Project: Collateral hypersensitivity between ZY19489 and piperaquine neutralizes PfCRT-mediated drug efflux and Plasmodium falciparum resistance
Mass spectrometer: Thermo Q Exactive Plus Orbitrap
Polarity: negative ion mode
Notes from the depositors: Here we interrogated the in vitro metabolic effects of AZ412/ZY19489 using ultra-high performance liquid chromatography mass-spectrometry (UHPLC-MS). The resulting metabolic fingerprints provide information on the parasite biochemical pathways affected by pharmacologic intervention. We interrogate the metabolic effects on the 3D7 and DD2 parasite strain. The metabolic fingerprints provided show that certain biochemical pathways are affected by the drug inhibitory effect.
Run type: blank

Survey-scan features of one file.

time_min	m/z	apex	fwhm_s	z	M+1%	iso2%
19.96	617.455	5.2e5	4	1	36	-
19.96	416.225	1.0e5	4	-	-	-
19.96	650.477	1.0e5	7	-	-	-
19.96	433.272	8.9e4	68	-	-	-
19.96	452.339	8.3e4	15	-	-	-
19.96	347.256	7.9e4	4	-	-	-
19.96	415.229	7.5e4	2	-	-	-
19.96	636.498	7.0e4	3	-	-	-
19.96	652.493	7.0e4	3	-	-	-
19.96	404.280	6.8e4	7	-	-	-
19.96	480.155	6.4e4	2	-	-	-
19.96	472.290	6.3e4	5	-	-	-
19.96	359.264	5.7e4	3	-	-	-
19.97	308.201	3.3e5	5	-	-	-
19.97	555.440	1.5e5	4	-	-	-
19.97	619.472	1.4e5	5	-	-	-
19.97	378.197	1.3e5	5	-	-	-
19.97	634.482	1.2e5	5	-	-	-
19.98	321.219	5.7e5	5	1	20	-
19.98	399.324	5.6e5	41	-	-	-
19.98	320.224	5.2e5	9	1	20	22
19.98	372.232	2.9e5	6	-	-	-
19.98	364.212	2.5e5	5	-	-	-
19.98	379.262	2.4e5	33	1	27	-
19.98	357.196	1.6e5	5	-	-	-
19.98	310.198	1.0e5	5	-	-	-
19.98	525.429	9.4e4	21	-	-	-
19.98	374.230	9.3e4	6	-	-	-
19.98	307.042	8.9e4	40	-	-	-
19.98	473.397	8.5e4	11	-	-	-
19.98	413.233	7.9e4	3	-	-	-
19.98	374.235	7.9e4	7	-	-	-
19.98	535.413	7.2e4	3	-	-	-
19.98	378.267	6.7e4	4	-	-	-
19.98	346.225	6.5e4	7	-	-	-
19.98	638.514	6.3e4	3	-	-	-
19.98	407.251	6.3e4	6	-	-	-
19.98	365.319	6.1e4	3	-	-	-
19.98	484.413	6.0e4	11	-	-	-
19.98	415.355	5.5e4	5	-	-	-
19.98	264.161	5.3e4	3	-	-	-
19.99	437.304	3.8e5	31	1	26	-
19.99	383.329	3.1e5	5	1	27	-
19.99	392.246	2.6e5	10	-	-	-
19.99	526.460	2.3e5	16	1	30	-
19.99	439.283	1.8e5	10	-	-	-
19.99	375.243	1.6e5	17	-	-	-
19.99	647.346	1.3e5	4	-	-	-
19.99	414.230	1.0e5	5	-	-	-
19.99	388.247	9.9e4	5	-	-	-
19.99	271.192	9.2e4	5	-	-	-
19.99	464.323	6.9e4	7	-	-	-
19.99	331.233	6.7e4	6	-	-	-
19.99	394.280	6.7e4	9	-	-	-
19.99	265.201	5.9e4	4	-	-	-
19.99	344.236	5.8e4	3	-	-	-
19.99	441.408	5.7e4	5	-	-	-
20.00	696.414	1.8e5	5	-	-	-
20.00	330.209	1.8e5	7	-	-	-
20.00	405.272	9.9e4	7	-	-	-
20.00	329.218	6.2e4	4	-	-	-
20.00	350.254	5.9e4	4	-	-	-
20.00	366.314	5.1e4	3	-	-	-
20.01	403.275	3.5e5	7	-	-	-
20.01	252.198	3.3e5	7	1	18	-
20.01	378.230	2.4e5	10	1	22	-
20.01	331.240	1.1e5	8	-	-	-
20.01	257.196	8.2e4	5	-	-	-
20.01	477.299	8.1e4	42	-	-	-
20.01	360.220	7.5e4	51	-	-	-
20.01	410.276	7.2e4	6	-	-	-
20.01	353.319	6.1e4	4	-	-	-
20.01	445.309	5.7e4	3	-	-	-
20.02	291.161	2.2e5	10	-	-	-
20.02	449.175	2.0e5	6	1	26	29
20.02	318.208	1.7e5	10	-	-	-
20.02	334.204	1.1e5	60	-	-	-
20.02	417.277	1.1e5	75	-	-	-
20.02	413.198	1.0e5	4	-	-	-
20.02	358.317	8.4e4	5	-	-	-
20.02	362.218	6.9e4	4	-	-	-
20.02	331.217	6.8e4	6	-	-	-
20.02	527.444	6.2e4	5	-	-	-
20.03	370.261	3.3e5	12	1	20	-
20.03	286.203	1.8e5	8	-	-	-
20.03	356.282	1.5e5	7	-	-	-
20.03	460.207	7.4e4	4	-	-	-
20.03	420.296	7.0e4	21	-	-	-
20.03	385.228	6.9e4	10	-	-	-
20.04	359.212	2.6e5	6	-	-	-
20.04	385.309	2.4e5	6	-	-	-
20.04	306.209	2.3e5	8	-	-	-
20.04	295.240	1.9e5	9	-	-	-
20.04	307.204	1.7e5	6	-	-	-
20.04	392.229	6.5e4	3	-	-	-
20.04	341.318	5.9e4	9	-	-	-
20.05	409.272	3.0e5	44	-	-	-
20.05	386.293	1.1e5	5	-	-	-
20.05	361.209	8.9e4	4	-	-	-
20.05	309.256	7.6e4	10	-	-	-
20.05	339.238	5.7e4	3	-	-	-
20.05	372.251	5.5e4	9	-	-	-
20.06	283.240	3.2e5	6	1	19	-
20.06	362.235	2.7e5	6	-	-	-
20.06	424.345	2.6e5	7	1	29	-
20.06	250.182	2.0e5	6	-	-	-
20.06	403.262	1.2e5	15	-	-	-
20.06	422.257	1.2e5	18	-	-	-
20.06	494.398	9.4e4	6	-	-	-
20.06	370.244	7.0e4	2	-	-	-
20.06	442.330	6.3e4	5	-	-	-
20.06	394.272	6.1e4	4	-	-	-
20.06	426.288	5.4e4	6	-	-	-
20.06	394.334	5.4e4	6	-	-	-
20.06	463.283	5.4e4	8	-	-	-
20.06	416.277	5.2e4	8	-	-	-
20.06	408.277	3.3e5	6	1	27	-
20.06	319.217	2.0e5	6	-	-	-
20.06	391.262	1.5e5	37	-	-	-
20.06	320.308	1.3e5	6	-	-	-
20.06	350.283	9.9e4	6	-	-	-
20.06	380.330	9.7e4	5	-	-	-
20.06	298.240	8.3e4	18	-	-	-
20.06	339.303	8.0e4	14	-	-	-
20.06	366.277	7.7e4	11	-	-	-
20.06	321.214	7.4e4	3	-	-	-
20.06	546.429	7.3e4	7	-	-	-
20.06	454.355	6.4e4	13	-	-	-
20.06	403.244	6.0e4	3	-	-	-
20.06	439.242	5.8e4	3	-	-	-
20.07	484.377	4.7e5	6	1	27	-
20.07	489.215	3.4e5	6	1	29	-
20.07	527.435	3.0e5	3	1	39	-
20.07	451.283	1.6e5	41	-	-	-
20.07	490.367	1.5e5	5	-	-	-
20.07	320.903	1.4e5	5	-	-	-
20.07	398.212	1.2e5	6	-	-	-
20.07	318.230	1.1e5	13	-	-	-
20.07	460.333	1.1e5	7	-	-	-
20.07	290.177	9.4e4	10	-	-	-
20.07	293.144	8.8e4	5	-	-	-
20.07	397.231	6.5e4	2	-	-	-
20.07	392.278	6.4e4	8	-	-	-
20.07	482.361	6.3e4	12	-	-	-
20.07	264.211	5.9e4	3	-	-	-
20.08	492.890	5.8e5	4	1	13	26
20.08	425.340	4.5e5	7	1	26	-
20.08	464.852	3.5e5	5	-	-	-
20.08	466.849	3.2e5	5	-	-	-
20.08	318.906	3.0e5	5	-	-	-
20.08	316.909	2.2e5	5	-	-	-
20.08	474.881	1.9e5	4	-	-	-
20.08	468.846	1.7e5	5	-	-	-
20.08	333.196	1.6e5	6	-	-	-
20.08	253.193	1.6e5	7	-	-	-
20.08	462.855	1.5e5	5	-	-	-
20.08	434.866	1.5e5	4	-	-	-
20.08	432.386	1.4e5	17	-	-	-
20.08	393.272	1.0e5	13	-	-	-
20.08	560.827	7.6e4	2	-	-	-
20.08	410.304	7.5e4	16	-	-	-
20.08	470.361	6.6e4	13	-	-	-
20.08	402.307	6.4e4	12	-	-	-
20.08	424.328	6.3e4	7	-	-	-
20.09	441.298	3.2e5	10	1	25	-
20.09	476.878	1.4e5	4	-	-	-
20.09	635.550	1.0e5	5	-	-	-
20.09	472.884	9.8e4	3	-	-	-
20.09	280.932	6.0e4	2	-	-	-
20.10	441.371	1.9e5	6	1	34	-
20.11	477.354	2.1e5	6	-	-	-
20.11	334.180	1.5e5	7	-	-	-
20.11	276.055	8.0e4	28	-	-	-
20.12	404.282	5.4e5	5	1	26	-
20.12	265.182	2.9e5	5	-	-	-
20.12	250.146	2.7e5	9	-	-	-
20.12	515.333	2.3e5	5	1	29	-
20.12	395.257	1.6e5	24	-	-	-
20.12	402.267	1.5e5	5	-	-	-
20.12	344.225	1.2e5	16	-	-	-
20.12	476.358	9.9e4	5	-	-	-
20.12	364.262	8.6e4	6	-	-	-
20.12	440.259	8.3e4	5	-	-	-
20.12	254.250	8.0e4	3	-	-	-
20.12	370.345	8.0e4	3	-	-	-
20.12	375.261	7.6e4	4	-	-	-
20.12	437.267	7.0e4	60	-	-	-
20.12	424.291	6.2e4	12	-	-	-
20.12	395.329	6.1e4	12	-	-	-
20.13	430.366	4.8e5	6	1	24	-
20.13	301.206	2.4e5	5	-	-	-
20.13	373.264	2.2e5	10	-	-	-
20.13	455.314	2.0e5	47	-	-	-
20.13	385.345	1.6e5	8	-	-	-
20.13	514.337	1.2e5	5	-	-	-
20.13	480.419	1.2e5	5	-	-	-
20.13	303.203	8.4e4	3	-	-	-
20.13	355.270	8.4e4	5	-	-	-
20.13	416.303	8.0e4	7	-	-	-
20.13	294.172	7.4e4	15	-	-	-
